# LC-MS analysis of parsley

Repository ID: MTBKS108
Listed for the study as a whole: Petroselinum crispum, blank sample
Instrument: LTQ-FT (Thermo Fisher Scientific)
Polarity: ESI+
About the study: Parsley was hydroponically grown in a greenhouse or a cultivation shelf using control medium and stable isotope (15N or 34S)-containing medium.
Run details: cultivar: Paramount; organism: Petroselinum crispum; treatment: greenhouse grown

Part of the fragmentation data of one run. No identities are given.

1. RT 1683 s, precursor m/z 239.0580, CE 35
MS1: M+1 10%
* 82.9856 -> 1
* 100.9237 -> 5
* 132.8952 -> 6
* 150.8839 -> 2
* 221.0325 -> 100

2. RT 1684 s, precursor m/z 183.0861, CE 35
* 68.9723 -> 3
* 87.0229 -> 1
* 98.8773 -> 3
* 104.9823 -> 1
* 109.0074 -> 2
* 111.0407 -> 4
* 123.0475 -> 2
* 128.9984 -> 11
* 136.9504 -> 2
* 141.9887 -> 7
* 146.9587 -> 58
* 155.0786 -> 2
* 164.9238 -> 100

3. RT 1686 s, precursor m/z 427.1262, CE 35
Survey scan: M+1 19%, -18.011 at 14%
* 213.0952 -> 31
* 214.0444 -> 43
* 247.0956 -> 18
* 253.0708 -> 25
* 265.0529 -> 21
* 294.2665 -> 100
* 312.3528 -> 23
* 330.1494 -> 66
* 338.4021 -> 30
* 381.1284 -> 23
* 383.0384 -> 20
* 398.9414 -> 22
* 408.4483 -> 60
* 409.2247 -> 93

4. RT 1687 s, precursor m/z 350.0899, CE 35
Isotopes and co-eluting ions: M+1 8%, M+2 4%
* 169.9845 -> 13
* 187.9655 -> 100

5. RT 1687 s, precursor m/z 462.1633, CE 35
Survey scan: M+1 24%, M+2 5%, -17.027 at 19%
* 193.0315 -> 38
* 194.0163 -> 33
* 194.9070 -> 34
* 282.2108 -> 20
* 286.1750 -> 31
* 334.0460 -> 36
* 360.1642 -> 29
* 417.0042 -> 32
* 419.0576 -> 40
* 427.3632 -> 100
* 445.0642 -> 76
* 445.8357 -> 28
* 448.1523 -> 22
* 454.5362 -> 23

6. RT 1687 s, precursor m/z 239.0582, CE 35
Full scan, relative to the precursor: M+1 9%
* 82.9753 -> 2
* 101.0004 -> 5
* 132.9006 -> 6
* 150.9233 -> 1
* 220.9736 -> 100

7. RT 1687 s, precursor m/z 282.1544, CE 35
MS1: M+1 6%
* 102.9051 -> 20
* 136.0258 -> 74
* 193.8459 -> 6
* 200.0084 -> 29
* 202.1628 -> 7
* 223.2499 -> 9
* 236.1544 -> 10
* 245.9934 -> 29
* 249.9952 -> 6
* 251.1739 -> 6
* 252.1129 -> 9
* 253.9170 -> 10
* 264.0953 -> 100
* 265.2165 -> 8

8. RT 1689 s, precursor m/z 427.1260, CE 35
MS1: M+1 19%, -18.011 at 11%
* 195.1287 -> 21
* 196.9220 -> 27
* 213.0939 -> 35
* 214.2285 -> 26
* 234.2963 -> 21
* 246.8976 -> 50
* 265.1017 -> 47
* 279.1792 -> 16
* 281.0695 -> 33
* 293.9757 -> 48
* 309.2950 -> 14
* 330.1128 -> 95
* 408.1404 -> 35
* 409.1208 -> 100

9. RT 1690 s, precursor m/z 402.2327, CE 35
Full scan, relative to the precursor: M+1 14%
* 133.0083 -> 3
* 177.0627 -> 1
* 195.0618 -> 100
* 356.8375 -> 1

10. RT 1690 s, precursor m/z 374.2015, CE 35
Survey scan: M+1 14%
* 195.1123 -> 100
* 286.1769 -> 1
* 355.8241 -> 5
* 356.8394 -> 28

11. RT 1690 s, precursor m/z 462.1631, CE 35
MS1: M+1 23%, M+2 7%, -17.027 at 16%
* 194.9374 -> 37
* 267.0608 -> 25
* 282.3199 -> 22
* 286.2302 -> 33
* 287.1702 -> 33
* 301.2120 -> 44
* 333.7782 -> 43
* 375.2563 -> 21
* 405.2616 -> 31
* 419.0859 -> 45
* 426.9616 -> 45
* 427.6696 -> 87
* 444.3067 -> 36
* 445.1444 -> 100

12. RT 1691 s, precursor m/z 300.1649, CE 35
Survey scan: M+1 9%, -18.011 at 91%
* 88.9052 -> 2
* 102.9379 -> 1
* 120.9936 -> 100
* 138.1311 -> 6
* 229.1169 -> 2
* 254.1531 -> 3
* 259.0626 -> 2
* 268.2734 -> 2
* 272.2375 -> 2
* 273.2071 -> 1
* 282.2207 -> 59
* 283.0123 -> 46
* 286.0681 -> 95
* 290.9344 -> 2

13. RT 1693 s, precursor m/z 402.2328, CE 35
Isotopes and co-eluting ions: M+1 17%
* 133.0437 -> 3
* 177.0604 -> 1
* 195.0631 -> 100
* 357.0201 -> 1

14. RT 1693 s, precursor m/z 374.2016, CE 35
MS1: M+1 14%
* 133.0744 -> 1
* 195.0286 -> 100
* 355.9502 -> 4
* 356.8568 -> 33

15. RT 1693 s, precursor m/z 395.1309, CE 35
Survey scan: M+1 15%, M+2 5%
* 214.9219 -> 15
* 232.2934 -> 15
* 233.0070 -> 30
* 235.0242 -> 12
* 248.1945 -> 100
* 265.0747 -> 68
* 266.2376 -> 32
* 349.3757 -> 11
* 351.2124 -> 16
* 366.6602 -> 12
* 368.9556 -> 19
* 376.3643 -> 29
* 377.1326 -> 44
* 385.1978 -> 16

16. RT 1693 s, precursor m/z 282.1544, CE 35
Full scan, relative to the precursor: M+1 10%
* 103.0135 -> 49
* 136.0047 -> 15
* 174.1053 -> 10
* 181.9584 -> 11
* 195.0275 -> 8
* 200.1434 -> 10
* 236.0781 -> 19
* 238.0976 -> 15
* 246.2893 -> 28
* 247.2119 -> 8
* 254.2745 -> 24
* 264.1214 -> 100
* 264.9532 -> 40
* 266.1611 -> 15

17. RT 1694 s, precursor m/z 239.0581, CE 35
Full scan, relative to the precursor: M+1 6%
* 82.9961 -> 1
* 101.0122 -> 6
* 132.9659 -> 5
* 150.9900 -> 2
* 221.0252 -> 100

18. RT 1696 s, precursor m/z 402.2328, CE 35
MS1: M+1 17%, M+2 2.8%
* 133.0483 -> 3
* 177.0813 -> 1
* 195.0325 -> 100
* 356.9435 -> 1

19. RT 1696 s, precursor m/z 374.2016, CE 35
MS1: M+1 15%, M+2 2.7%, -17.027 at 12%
* 195.0632 -> 100
* 355.4258 -> 2
* 356.2291 -> 7
* 356.9425 -> 28

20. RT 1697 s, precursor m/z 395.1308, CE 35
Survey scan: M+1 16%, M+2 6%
* 229.9786 -> 8
* 232.0829 -> 6
* 233.1041 -> 19
* 248.1377 -> 45
* 249.0928 -> 7
* 263.0819 -> 13
* 265.0281 -> 100
* 266.0939 -> 40
* 330.2580 -> 6
* 340.7555 -> 6
* 358.9483 -> 6
* 377.1801 -> 24
* 383.2488 -> 8
* 386.2146 -> 16

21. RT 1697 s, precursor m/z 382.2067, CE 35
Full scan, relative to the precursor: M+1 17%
* 166.9863 -> 22
* 218.1598 -> 11
* 220.0408 -> 59
* 234.1527 -> 11
* 235.2800 -> 11
* 236.0822 -> 28
* 251.1546 -> 14
* 252.2676 -> 29
* 253.1966 -> 100
* 293.2349 -> 12
* 328.2495 -> 14
* 346.3109 -> 20
* 347.0248 -> 11
* 364.2008 -> 83

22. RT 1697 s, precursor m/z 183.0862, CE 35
* 68.9711 -> 4
* 86.9904 -> 1
* 98.9661 -> 3
* 110.9097 -> 3
* 123.0089 -> 2
* 128.9980 -> 10
* 137.0611 -> 1
* 141.8317 -> 14
* 147.0453 -> 57
* 154.9901 -> 1
* 164.9522 -> 100

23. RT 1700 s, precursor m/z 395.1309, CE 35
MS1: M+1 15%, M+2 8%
* 162.0155 -> 10
* 230.2297 -> 10
* 232.9689 -> 19
* 248.2388 -> 58
* 265.0810 -> 100
* 266.0638 -> 41
* 290.9001 -> 5
* 311.0818 -> 6
* 312.0819 -> 5
* 341.8670 -> 4
* 359.2449 -> 14
* 377.2386 -> 24
* 378.4138 -> 10
* 385.3086 -> 12

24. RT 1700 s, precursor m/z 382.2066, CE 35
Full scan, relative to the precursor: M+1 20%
* 166.9227 -> 25
* 219.1788 -> 5
* 220.1482 -> 59
* 234.1082 -> 7
* 235.2127 -> 7
* 236.0928 -> 19
* 252.0677 -> 28
* 253.1828 -> 74
* 280.0135 -> 10
* 292.7904 -> 33
* 346.1006 -> 7
* 346.9940 -> 10
* 364.2414 -> 100
* 365.0845 -> 6

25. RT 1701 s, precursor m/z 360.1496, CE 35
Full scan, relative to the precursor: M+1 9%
* 129.0568 -> 8
* 156.0000 -> 7
* 198.2086 -> 18
* 223.8099 -> 11
* 227.0327 -> 20
* 237.0162 -> 14
* 242.0229 -> 10
* 288.7408 -> 10
* 296.0655 -> 7
* 324.1691 -> 37
* 325.0652 -> 14
* 341.1713 -> 39
* 342.1995 -> 100
* 343.1609 -> 47

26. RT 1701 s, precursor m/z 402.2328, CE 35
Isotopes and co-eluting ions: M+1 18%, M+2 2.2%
* 133.0227 -> 3
* 134.0526 -> 2
* 178.1637 -> 1
* 195.0217 -> 100
* 196.0805 -> 71
* 357.6898 -> 2

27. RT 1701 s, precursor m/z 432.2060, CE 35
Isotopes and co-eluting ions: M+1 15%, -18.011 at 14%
* 165.9719 -> 11
* 220.1948 -> 21
* 225.0184 -> 5
* 253.0575 -> 30
* 258.7827 -> 3
* 270.1283 -> 17
* 280.9181 -> 3
* 281.9579 -> 24
* 282.8141 -> 100
* 313.8017 -> 4
* 341.3156 -> 3
* 348.2880 -> 4
* 414.0194 -> 35
* 414.8022 -> 24

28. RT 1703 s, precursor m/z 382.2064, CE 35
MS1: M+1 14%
* 137.0589 -> 15
* 166.8571 -> 62
* 219.1111 -> 14
* 220.1850 -> 100
* 235.7510 -> 13
* 251.0501 -> 8
* 253.0609 -> 52
* 292.9671 -> 40
* 301.3670 -> 10
* 307.2272 -> 9
* 328.2303 -> 13
* 337.1367 -> 12
* 347.0584 -> 11
* 364.2109 -> 77

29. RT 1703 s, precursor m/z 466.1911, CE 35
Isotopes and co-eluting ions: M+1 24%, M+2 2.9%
* 303.0309 -> 20
* 304.1077 -> 70
* 305.2427 -> 53
* 311.1685 -> 24
* 319.1199 -> 28
* 337.2112 -> 22
* 391.4354 -> 19
* 399.2037 -> 21
* 412.7495 -> 39
* 420.0478 -> 18
* 422.4661 -> 25
* 430.1909 -> 48
* 448.3963 -> 100
* 449.1982 -> 24

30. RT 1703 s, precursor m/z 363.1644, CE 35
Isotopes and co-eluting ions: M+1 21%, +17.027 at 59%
* 113.9563 -> 9
* 200.0116 -> 67
* 201.1164 -> 100
* 212.0639 -> 9
* 277.2564 -> 11
* 281.3490 -> 6
* 303.1359 -> 18
* 304.1595 -> 6
* 309.2925 -> 6
* 317.1508 -> 19
* 319.2302 -> 21
* 327.3683 -> 6
* 345.1717 -> 41
* 357.2190 -> 9

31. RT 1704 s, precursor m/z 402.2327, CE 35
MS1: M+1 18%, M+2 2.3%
* 132.9604 -> 3
* 133.9290 -> 1
* 177.0082 -> 2
* 195.0552 -> 100
* 196.0646 -> 56
* 356.8473 -> 2

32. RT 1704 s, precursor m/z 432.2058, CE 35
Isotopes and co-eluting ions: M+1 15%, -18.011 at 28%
* 136.0576 -> 5
* 166.0894 -> 25
* 202.1852 -> 3
* 220.2036 -> 19
* 252.8143 -> 29
* 270.2280 -> 12
* 281.7812 -> 7
* 282.7156 -> 100
* 313.6812 -> 3
* 348.1888 -> 4
* 350.7391 -> 3
* 380.7198 -> 3
* 414.3546 -> 26
* 415.3159 -> 11

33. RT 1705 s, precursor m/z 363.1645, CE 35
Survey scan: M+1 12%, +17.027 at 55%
* 129.9436 -> 4
* 183.1741 -> 3
* 186.9358 -> 3
* 200.0129 -> 43
* 201.1333 -> 61
* 275.9621 -> 7
* 277.2386 -> 4
* 285.2275 -> 5
* 300.0021 -> 5
* 302.9930 -> 12
* 317.1700 -> 6
* 319.1612 -> 10
* 345.2246 -> 100
* 354.0415 -> 10

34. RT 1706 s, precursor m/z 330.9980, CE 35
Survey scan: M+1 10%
* 106.1026 -> 8
* 168.0331 -> 27
* 169.1588 -> 16
* 245.0616 -> 6
* 252.9596 -> 6
* 254.9832 -> 6
* 258.3221 -> 8
* 273.0488 -> 22
* 285.0603 -> 10
* 287.1624 -> 6
* 289.8293 -> 100
* 295.1149 -> 7
* 312.3257 -> 77
* 313.3222 -> 51

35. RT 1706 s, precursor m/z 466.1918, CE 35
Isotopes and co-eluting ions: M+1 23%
* 159.9964 -> 27
* 304.0720 -> 100
* 305.1819 -> 40
* 319.1736 -> 68
* 334.1408 -> 35
* 337.1240 -> 60
* 348.0027 -> 65
* 390.9914 -> 50
* 419.7838 -> 31
* 430.1337 -> 30
* 447.5315 -> 47
* 448.3021 -> 68
* 449.3114 -> 24
* 457.1545 -> 57

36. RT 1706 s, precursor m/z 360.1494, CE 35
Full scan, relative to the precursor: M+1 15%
* 191.9111 -> 19
* 226.9933 -> 29
* 239.2891 -> 23
* 250.0447 -> 17
* 273.0283 -> 13
* 287.7076 -> 24
* 299.7492 -> 13
* 312.6658 -> 17
* 314.0058 -> 59
* 316.1106 -> 13
* 324.9168 -> 16
* 341.6733 -> 100
* 342.3394 -> 61
* 351.1829 -> 11

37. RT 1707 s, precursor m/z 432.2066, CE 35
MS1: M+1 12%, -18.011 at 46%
* 165.9847 -> 35
* 220.1442 -> 28
* 252.1431 -> 29
* 252.7844 -> 100
* 258.7084 -> 12
* 270.1966 -> 41
* 284.9294 -> 10
* 286.0734 -> 7
* 300.1886 -> 9
* 345.0690 -> 16
* 408.2162 -> 17
* 414.0728 -> 85
* 414.9603 -> 50
* 422.9104 -> 9

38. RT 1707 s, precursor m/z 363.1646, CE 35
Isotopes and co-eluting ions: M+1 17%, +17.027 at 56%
* 200.2062 -> 48
* 201.0978 -> 58
* 225.1517 -> 5
* 235.0285 -> 6
* 245.1032 -> 11
* 272.1413 -> 6
* 281.2830 -> 7
* 291.1083 -> 10
* 302.9728 -> 38
* 304.8042 -> 12
* 319.1551 -> 11
* 320.1579 -> 8
* 343.2157 -> 9
* 345.2211 -> 100

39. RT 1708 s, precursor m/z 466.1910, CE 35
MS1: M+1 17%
* 231.1281 -> 15
* 284.0094 -> 22
* 285.8336 -> 22
* 287.1285 -> 14
* 304.0813 -> 42
* 305.2235 -> 19
* 319.2502 -> 59
* 336.6757 -> 15
* 371.2984 -> 15
* 378.9669 -> 26
* 391.0639 -> 98
* 436.2356 -> 17
* 448.1281 -> 100
* 452.9915 -> 16

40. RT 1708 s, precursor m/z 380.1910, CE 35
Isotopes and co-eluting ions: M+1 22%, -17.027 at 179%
* 217.1030 -> 83
* 218.0793 -> 100
* 219.0752 -> 6
* 234.0122 -> 19
* 251.0160 -> 35
* 259.9825 -> 2
* 304.9433 -> 4
* 320.2329 -> 1
* 325.3403 -> 1
* 362.3594 -> 3
* 370.8311 -> 2

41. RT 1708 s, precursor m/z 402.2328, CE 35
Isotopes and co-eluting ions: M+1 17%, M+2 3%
* 133.0180 -> 4
* 134.0420 -> 1
* 195.0317 -> 100
* 196.0102 -> 60
* 357.0969 -> 2

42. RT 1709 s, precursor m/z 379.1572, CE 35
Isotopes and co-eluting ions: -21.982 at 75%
* 217.0565 -> 100
* 218.1355 -> 3
* 259.1712 -> 2
* 261.1294 -> 2
* 361.2532 -> 1

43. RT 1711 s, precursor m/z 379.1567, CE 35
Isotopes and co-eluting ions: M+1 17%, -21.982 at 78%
* 217.0906 -> 100
* 218.1890 -> 3
* 259.2470 -> 1
* 260.9945 -> 1
* 361.1888 -> 2

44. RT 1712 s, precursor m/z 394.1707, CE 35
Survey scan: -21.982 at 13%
* 143.9514 -> 1
* 161.9749 -> 3
* 230.0617 -> 3
* 231.0272 -> 10
* 232.0775 -> 9
* 233.0905 -> 1
* 248.1000 -> 10
* 265.1026 -> 100
* 319.1856 -> 3
* 335.2576 -> 1
* 336.0928 -> 2
* 351.2236 -> 1
* 376.1740 -> 4

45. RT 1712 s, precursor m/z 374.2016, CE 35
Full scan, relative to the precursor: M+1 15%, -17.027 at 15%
* 195.1889 -> 55
* 196.0686 -> 42
* 212.9634 -> 11
* 262.2513 -> 100
* 283.1902 -> 7
* 294.2258 -> 8
* 315.1503 -> 14
* 331.2612 -> 11
* 339.2775 -> 6
* 350.9104 -> 8
* 357.1520 -> 46
* 358.0130 -> 39
* 360.7830 -> 6
* 366.7126 -> 14

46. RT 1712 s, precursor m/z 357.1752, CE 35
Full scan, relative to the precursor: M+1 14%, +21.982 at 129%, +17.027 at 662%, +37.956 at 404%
* 194.0499 -> 11
* 195.0673 -> 16
* 238.9884 -> 15
* 255.0390 -> 8
* 268.0357 -> 11
* 282.0781 -> 12
* 294.3514 -> 7
* 298.0716 -> 8
* 315.9691 -> 18
* 321.2276 -> 8
* 339.2858 -> 100
* 339.9107 -> 10
* 347.7190 -> 10
* 348.7428 -> 15

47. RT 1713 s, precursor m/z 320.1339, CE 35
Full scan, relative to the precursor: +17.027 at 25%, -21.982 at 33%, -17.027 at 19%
* 129.9950 -> 5
* 140.0476 -> 20
* 141.0357 -> 28
* 147.0090 -> 10
* 158.0676 -> 100
* 200.0404 -> 18
* 202.0127 -> 3
* 224.1629 -> 6
* 261.0298 -> 31
* 266.3061 -> 5
* 267.0970 -> 6
* 284.1331 -> 9
* 302.1110 -> 48
* 303.0443 -> 24

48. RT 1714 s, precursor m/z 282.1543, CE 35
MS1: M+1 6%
* 150.0267 -> 14
* 198.9791 -> 11
* 200.0943 -> 7
* 228.9188 -> 37
* 236.0564 -> 17
* 240.2258 -> 8
* 241.0530 -> 12
* 246.2940 -> 13
* 246.9925 -> 21
* 261.9855 -> 20
* 263.0063 -> 12
* 264.1552 -> 100
* 265.0881 -> 16
* 266.3108 -> 16

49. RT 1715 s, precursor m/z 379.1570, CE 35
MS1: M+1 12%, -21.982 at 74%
* 217.1014 -> 100
* 218.1347 -> 2

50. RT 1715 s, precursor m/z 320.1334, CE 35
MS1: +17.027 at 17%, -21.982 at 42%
* 109.0152 -> 4
* 129.0215 -> 8
* 130.0373 -> 6
* 140.0975 -> 17
* 140.9637 -> 28
* 146.9094 -> 12
* 158.0068 -> 100
* 199.9741 -> 13
* 260.9907 -> 31
* 266.1048 -> 4
* 266.9944 -> 10
* 284.1758 -> 6
* 302.0949 -> 37
* 302.9800 -> 20

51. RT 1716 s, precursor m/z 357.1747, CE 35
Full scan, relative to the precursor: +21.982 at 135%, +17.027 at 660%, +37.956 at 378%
* 166.8261 -> 11
* 189.0268 -> 8
* 195.2136 -> 18
* 224.0810 -> 12
* 224.9016 -> 17
* 238.8432 -> 28
* 255.1021 -> 8
* 274.8873 -> 8
* 282.9360 -> 15
* 311.2459 -> 11
* 329.0496 -> 19
* 339.2574 -> 100
* 340.3108 -> 31
* 341.2272 -> 16

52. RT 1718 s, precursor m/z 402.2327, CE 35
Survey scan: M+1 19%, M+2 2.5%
* 132.9496 -> 2
* 177.0841 -> 2
* 195.0363 -> 100
* 356.7212 -> 2

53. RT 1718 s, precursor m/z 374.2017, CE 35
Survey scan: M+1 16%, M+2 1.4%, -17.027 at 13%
* 195.0948 -> 100
* 356.3940 -> 15
* 357.0415 -> 15

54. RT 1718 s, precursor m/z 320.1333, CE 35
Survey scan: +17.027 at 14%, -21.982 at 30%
* 108.9636 -> 10
* 129.1484 -> 11
* 130.0527 -> 12
* 139.9734 -> 19
* 140.9546 -> 45
* 147.0205 -> 21
* 158.0364 -> 100
* 200.0938 -> 14
* 261.0937 -> 47
* 266.2527 -> 10
* 267.0429 -> 18
* 284.0561 -> 10
* 302.0958 -> 39
* 302.8895 -> 32

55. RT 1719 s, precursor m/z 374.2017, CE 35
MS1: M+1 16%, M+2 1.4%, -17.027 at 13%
* 195.1376 -> 93
* 196.2341 -> 100
* 213.1977 -> 11
* 239.2938 -> 7
* 262.1598 -> 96
* 308.2352 -> 9
* 311.0875 -> 7
* 339.0016 -> 12
* 340.2343 -> 10
* 345.0011 -> 7
* 355.1787 -> 9
* 357.2093 -> 81
* 358.0688 -> 45
* 366.3057 -> 8

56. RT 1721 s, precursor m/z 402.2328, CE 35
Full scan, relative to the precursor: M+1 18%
* 133.0052 -> 3
* 177.1084 -> 1
* 195.0693 -> 100
* 356.7260 -> 1

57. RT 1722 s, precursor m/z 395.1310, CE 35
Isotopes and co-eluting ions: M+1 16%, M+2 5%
* 162.0771 -> 3
* 230.1326 -> 3
* 231.0580 -> 1
* 232.0612 -> 6
* 233.0331 -> 4
* 246.9824 -> 2
* 247.9461 -> 17
* 265.0939 -> 100
* 266.0787 -> 18
* 276.9549 -> 2
* 319.1481 -> 3
* 341.1261 -> 2
* 376.0410 -> 3
* 377.1700 -> 6

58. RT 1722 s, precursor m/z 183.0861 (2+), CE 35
* 68.9909 -> 4
* 98.9246 -> 2
* 104.8894 -> 1
* 111.0008 -> 4
* 123.0444 -> 2
* 128.9921 -> 10
* 141.8454 -> 16
* 147.0248 -> 59
* 155.0453 -> 2
* 165.0500 -> 100

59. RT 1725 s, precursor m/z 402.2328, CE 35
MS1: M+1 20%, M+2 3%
* 132.8831 -> 3
* 177.0983 -> 2
* 195.0282 -> 100

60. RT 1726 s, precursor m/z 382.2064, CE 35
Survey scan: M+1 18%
* 136.9577 -> 14
* 166.9990 -> 73
* 169.9328 -> 10
* 217.0611 -> 34
* 218.1801 -> 33
* 219.1630 -> 24
* 220.0349 -> 100
* 236.1861 -> 18
* 253.2075 -> 28
* 274.9121 -> 13
* 299.9709 -> 12
* 306.7878 -> 16
* 340.1895 -> 10
* 364.2006 -> 91
